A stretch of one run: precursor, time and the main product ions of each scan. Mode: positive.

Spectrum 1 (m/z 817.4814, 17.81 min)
pk 117.0924 0.10
pk 124.0817 0.04
pk 133.0882 0.15
pk 155.1020 0.05
pk 166.0914 0.05
pk 175.1351 0.06
pk 177.1141 0.13
pk 199.1278 0.04
pk 221.1388 0.04
pk 817.4789 1.00

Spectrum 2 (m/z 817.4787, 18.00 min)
pk 117.0912 0.06
pk 133.0869 0.09
pk 144.0789 0.04
pk 155.1008 0.04
pk 166.0927 0.04
pk 175.1337 0.05
pk 177.1135 0.10
pk 210.1178 0.03
pk 221.1394 0.04
pk 817.4780 1.00

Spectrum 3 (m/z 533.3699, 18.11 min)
pk 102.0690 0.04
pk 117.0927 0.09
pk 124.0830 0.03
pk 133.0867 0.17
pk 177.1146 0.06
pk 533.3721 1.00

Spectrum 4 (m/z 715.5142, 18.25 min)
pk 117.0922 1.00
pk 124.0818 0.29
pk 133.0866 0.98
pk 146.0938 0.26
pk 155.0995 0.37
pk 166.0904 0.25
pk 175.1338 0.49
pk 177.1140 0.86
pk 188.1045 0.24
pk 233.1775 0.24

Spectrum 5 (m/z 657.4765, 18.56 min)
pk 102.0688 0.23
pk 117.0919 0.99
pk 124.0816 0.36
pk 133.0870 1.00
pk 146.0957 0.25
pk 155.1007 0.29
pk 175.1352 0.38
pk 177.1131 0.67
pk 188.1044 0.18
pk 221.1414 0.16

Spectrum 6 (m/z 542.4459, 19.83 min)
pk 114.0554 0.09
pk 117.0927 0.07
pk 133.0868 0.08
pk 142.0502 0.13
pk 160.0617 1.00
pk 161.0648 0.08
pk 177.1138 0.03
pk 506.4216 0.03
pk 524.4350 0.05
pk 542.4460 0.26

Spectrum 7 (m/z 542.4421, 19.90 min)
pk 114.0552 0.07
pk 117.0919 0.06
pk 124.0818 0.03
pk 133.0867 0.07
pk 142.0510 0.11
pk 160.0617 1.00
pk 161.0652 0.06
pk 524.4372 0.03
pk 542.4470 0.22

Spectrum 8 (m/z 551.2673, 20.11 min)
pk 117.0917 0.04
pk 124.0814 0.03
pk 133.0872 0.08
pk 155.0990 0.02
pk 166.0903 0.02
pk 177.1156 0.03
pk 517.2267 0.02
pk 521.2629 0.02
pk 535.2414 0.04
pk 551.2698 1.00

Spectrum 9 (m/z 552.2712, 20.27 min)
pk 102.0680 0.38
pk 117.0919 0.30
pk 124.0813 0.20
pk 133.0871 0.40
pk 146.0943 0.20
pk 155.1002 0.31
pk 171.0780 0.15
pk 177.1131 0.31
pk 535.2351 0.24
pk 552.2722 1.00

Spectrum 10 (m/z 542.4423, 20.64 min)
pk 114.0558 0.10
pk 117.0918 0.06
pk 133.0869 0.07
pk 142.0507 0.13
pk 160.0618 1.00
pk 161.0645 0.07
pk 524.4343 0.04
pk 542.4450 0.23

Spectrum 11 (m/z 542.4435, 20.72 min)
pk 114.0560 0.11
pk 142.0509 0.11
pk 160.0618 1.00
pk 161.0653 0.08
pk 524.4359 0.04
pk 542.4458 0.25

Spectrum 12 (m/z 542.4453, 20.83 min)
pk 114.0562 0.09
pk 117.0923 0.04
pk 130.0515 0.03
pk 133.0867 0.03
pk 142.0511 0.11
pk 160.0619 1.00
pk 161.0659 0.06
pk 524.4382 0.03
pk 542.4468 0.24

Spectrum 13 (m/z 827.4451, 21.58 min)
pk 117.0918 0.16
pk 133.0875 0.21
pk 144.0787 0.06
pk 166.0916 0.10
pk 175.1337 0.07
pk 177.1136 0.18
pk 188.1048 0.08
pk 210.1177 0.06
pk 425.2186 1.00
pk 426.2232 0.19

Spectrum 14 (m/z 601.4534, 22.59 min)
pk 117.0917 0.10
pk 124.0813 0.05
pk 133.0866 0.09
pk 175.1352 0.04
pk 177.1155 0.04
pk 273.1884 0.10
pk 311.2601 0.05
pk 583.4402 0.05
pk 599.4545 1.00
pk 601.4605 0.23

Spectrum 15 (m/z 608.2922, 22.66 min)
pk 117.0917 0.04
pk 124.0835 0.02
pk 133.0868 0.06
pk 155.1005 0.03
pk 175.1352 0.03
pk 177.1128 0.03
pk 548.2773 0.02
pk 549.2792 0.27
pk 550.2809 0.12
pk 608.2921 1.00

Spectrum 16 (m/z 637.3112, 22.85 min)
pk 117.0912 0.05
pk 133.0877 0.09
pk 175.1348 0.04
pk 177.1131 0.05
pk 393.0917 0.06
pk 525.1850 0.18
pk 581.2484 1.00
pk 582.2530 0.35
pk 583.2545 0.08
pk 637.3124 0.98

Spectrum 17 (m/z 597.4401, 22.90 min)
pk 89.0607 0.02
pk 117.0912 0.04
pk 124.0830 0.02
pk 133.0884 0.06
pk 146.0996 0.02
pk 155.1007 0.02
pk 166.0889 0.01
pk 175.1336 0.03
pk 177.1133 0.03
pk 597.4405 1.00

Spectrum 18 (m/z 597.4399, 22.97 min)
pk 102.0687 0.02
pk 117.0914 0.04
pk 133.0869 0.06
pk 146.0963 0.02
pk 155.1001 0.02
pk 175.1373 0.02
pk 177.1157 0.02
pk 188.1057 0.01
pk 233.1763 0.01
pk 597.4393 1.00

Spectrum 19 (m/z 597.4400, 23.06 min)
pk 102.0678 0.02
pk 117.0919 0.07
pk 133.0851 0.04
pk 175.1348 0.02
pk 177.1127 0.02
pk 199.1249 0.03
pk 597.4410 1.00

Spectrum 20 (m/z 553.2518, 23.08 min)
pk 102.0687 0.04
pk 133.0879 0.07
pk 475.2182 0.04
pk 517.2311 0.09
pk 518.2334 0.05
pk 533.4294 0.03
pk 535.2435 0.18
pk 536.2405 0.06
pk 551.2704 1.00

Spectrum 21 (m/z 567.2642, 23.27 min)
pk 523.2727 0.20
pk 549.2572 0.06
pk 550.2612 0.09
pk 551.2617 0.05
pk 567.2627 1.00

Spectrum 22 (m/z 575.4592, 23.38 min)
pk 95.0862 0.08
pk 109.1020 0.09
pk 111.0811 0.06
pk 333.3556 0.06
pk 359.3714 0.22
pk 360.3716 0.05
pk 377.3808 0.34
pk 378.3853 0.11
pk 395.3910 1.00
pk 396.3953 0.29

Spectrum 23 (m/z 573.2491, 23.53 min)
pk 95.0856 0.11
pk 109.1010 0.13
pk 149.1332 0.04
pk 255.2369 0.04
pk 333.3539 0.09
pk 359.3704 0.27
pk 377.3807 0.37
pk 395.3914 1.00
pk 396.3954 0.10
pk 555.2346 0.04

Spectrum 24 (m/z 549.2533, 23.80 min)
pk 547.3574 0.03
pk 547.4082 0.03
pk 549.2544 1.00

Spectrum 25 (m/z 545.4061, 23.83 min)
pk 545.4047 1.00

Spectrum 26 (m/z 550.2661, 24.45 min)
pk 533.2601 0.82
pk 534.2660 0.38
pk 550.2612 1.00

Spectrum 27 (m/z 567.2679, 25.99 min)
pk 534.2672 1.00
pk 535.2719 0.39
pk 536.2620 0.10
pk 539.2731 0.04
pk 549.2656 0.08
pk 550.2670 0.07
pk 551.2649 0.05
pk 565.2471 0.07
pk 567.2638 0.46

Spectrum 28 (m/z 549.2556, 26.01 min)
pk 507.2384 0.05
pk 521.2699 0.06
pk 547.2407 0.05
pk 549.2554 1.00

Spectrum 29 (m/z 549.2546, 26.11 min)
pk 507.2483 0.08
pk 534.2313 0.05
pk 535.2335 0.04
pk 549.2567 1.00

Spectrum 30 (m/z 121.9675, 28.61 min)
pk 106.0675 0.98
pk 107.0740 1.00
pk 120.0821 0.61

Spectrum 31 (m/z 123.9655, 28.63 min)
pk 106.0671 0.11
pk 107.0749 0.11
pk 121.0894 0.09
pk 122.0977 1.00

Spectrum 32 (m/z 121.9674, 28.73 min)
pk 94.0662 0.12
pk 105.0722 0.06
pk 106.0661 0.74
pk 107.0745 1.00
pk 108.0771 0.07
pk 120.0815 0.29

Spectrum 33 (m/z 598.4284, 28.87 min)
pk 226.9538 0.01
pk 596.4052 0.01
pk 596.5970 0.01
pk 596.8012 0.01
pk 598.4292 1.00

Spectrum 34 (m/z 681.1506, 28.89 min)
pk 666.4526 0.02
pk 666.6445 0.01
pk 666.8462 0.01
pk 678.8535 0.01
pk 678.9448 0.01
pk 679.1140 0.01
pk 679.2802 0.02
pk 679.4465 0.03
pk 679.6127 0.01
pk 681.1504 1.00

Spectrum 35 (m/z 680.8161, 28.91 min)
pk 666.4471 0.03
pk 666.6476 0.02
pk 678.4543 0.02
pk 678.6564 0.04
pk 678.8536 0.03
pk 678.9454 0.02
pk 679.0490 0.02
pk 679.1102 0.03
pk 679.2736 0.03
pk 680.8167 1.00

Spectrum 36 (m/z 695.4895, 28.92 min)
pk 681.2192 0.03
pk 681.2514 0.04
pk 681.4612 0.06
pk 681.6606 0.04
pk 684.0563 0.03
pk 693.2660 0.05
pk 693.4617 0.07
pk 693.6281 0.03
pk 693.6606 0.03
pk 695.4878 1.00

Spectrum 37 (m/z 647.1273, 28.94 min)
pk 634.2236 0.02
pk 634.4250 0.04
pk 634.6263 0.03
pk 634.8255 0.02
pk 637.2567 0.02
pk 644.7609 0.02
pk 644.9319 0.04
pk 645.0929 0.01
pk 645.4343 0.02
pk 647.1274 1.00

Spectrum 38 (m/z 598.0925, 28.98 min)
pk 226.9540 0.04
pk 596.2020 0.02
pk 596.4006 0.02
pk 598.0946 1.00

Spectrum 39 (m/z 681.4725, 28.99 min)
pk 662.7069 0.04
pk 666.4459 0.07
pk 666.6476 0.06
pk 666.8472 0.04
pk 667.0477 0.03
pk 669.2714 0.03
pk 669.4455 0.04
pk 669.6434 0.04
pk 669.8474 0.03
pk 681.4763 1.00

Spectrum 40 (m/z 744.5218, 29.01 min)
pk 728.4959 0.18
pk 728.7456 0.28
pk 728.9978 0.21
pk 729.2487 0.12
pk 731.0886 0.11
pk 742.4955 0.11
pk 742.6960 0.16
pk 742.8969 0.17
pk 743.0059 0.19
pk 744.5246 1.00

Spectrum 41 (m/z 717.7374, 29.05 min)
pk 695.4925 0.10
pk 695.8257 0.12
pk 696.1603 0.08
pk 704.2719 0.07
pk 704.4716 0.12
pk 704.6720 0.14
pk 704.8728 0.11
pk 705.0735 0.07
pk 715.8387 0.08
pk 717.7399 1.00

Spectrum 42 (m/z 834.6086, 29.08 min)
pk 812.8979 0.02
pk 816.0552 0.03
pk 816.3041 0.05
pk 816.5544 0.05
pk 816.8040 0.05
pk 817.0509 0.04
pk 820.0519 0.02
pk 820.3010 0.03
pk 820.5526 0.03
pk 834.6127 1.00

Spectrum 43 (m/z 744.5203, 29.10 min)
pk 728.4945 0.11
pk 728.7468 0.16
pk 728.9964 0.13
pk 729.2489 0.07
pk 731.0885 0.07
pk 742.4942 0.11
pk 742.6959 0.16
pk 742.8943 0.15
pk 743.0068 0.20
pk 744.5245 1.00

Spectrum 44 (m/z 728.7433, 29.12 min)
pk 117.0918 0.06
pk 133.0871 0.09
pk 177.1145 0.08
pk 710.4855 0.05
pk 713.2757 0.06
pk 713.4750 0.07
pk 713.6743 0.05
pk 716.4730 0.05
pk 716.6763 0.06
pk 728.7441 1.00

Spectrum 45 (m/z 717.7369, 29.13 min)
pk 133.0874 0.07
pk 166.0917 0.06
pk 177.1136 0.06
pk 695.4891 0.06
pk 695.8223 0.06
pk 704.8706 0.05
pk 715.5081 0.07
pk 715.8355 0.08
pk 716.1677 0.05
pk 717.7377 1.00

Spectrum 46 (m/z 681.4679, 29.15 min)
pk 117.0919 0.03
pk 133.0868 0.05
pk 144.0785 0.02
pk 166.0909 0.03
pk 177.1142 0.05
pk 621.4196 0.03
pk 666.4443 0.02
pk 669.8478 0.02
pk 679.4640 0.04
pk 681.4756 1.00

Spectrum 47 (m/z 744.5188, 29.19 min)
pk 133.0869 0.06
pk 177.1140 0.05
pk 728.4970 0.06
pk 728.7441 0.08
pk 728.9958 0.07
pk 742.4906 0.07
pk 742.6906 0.11
pk 742.8915 0.13
pk 743.0015 0.16
pk 744.5221 1.00

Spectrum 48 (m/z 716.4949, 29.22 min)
pk 117.0919 0.32
pk 133.0868 0.37
pk 144.0777 0.22
pk 166.0913 0.21
pk 177.1141 0.32
pk 188.1054 0.17
pk 714.2380 0.16
pk 714.4830 0.25
pk 714.7324 0.24
pk 714.8361 1.00

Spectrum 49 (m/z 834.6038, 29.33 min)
pk 117.0926 0.04
pk 133.0866 0.04
pk 175.1344 0.03
pk 177.1131 0.04
pk 188.1049 0.03
pk 816.5555 0.03
pk 817.0411 0.02
pk 832.5562 0.03
pk 832.9040 0.04
pk 834.6093 1.00

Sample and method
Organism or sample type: Nostoc calcicola
Instrument: impact
Fraction: BB5
Study: Fractionation of strain 142 and 5
Accession: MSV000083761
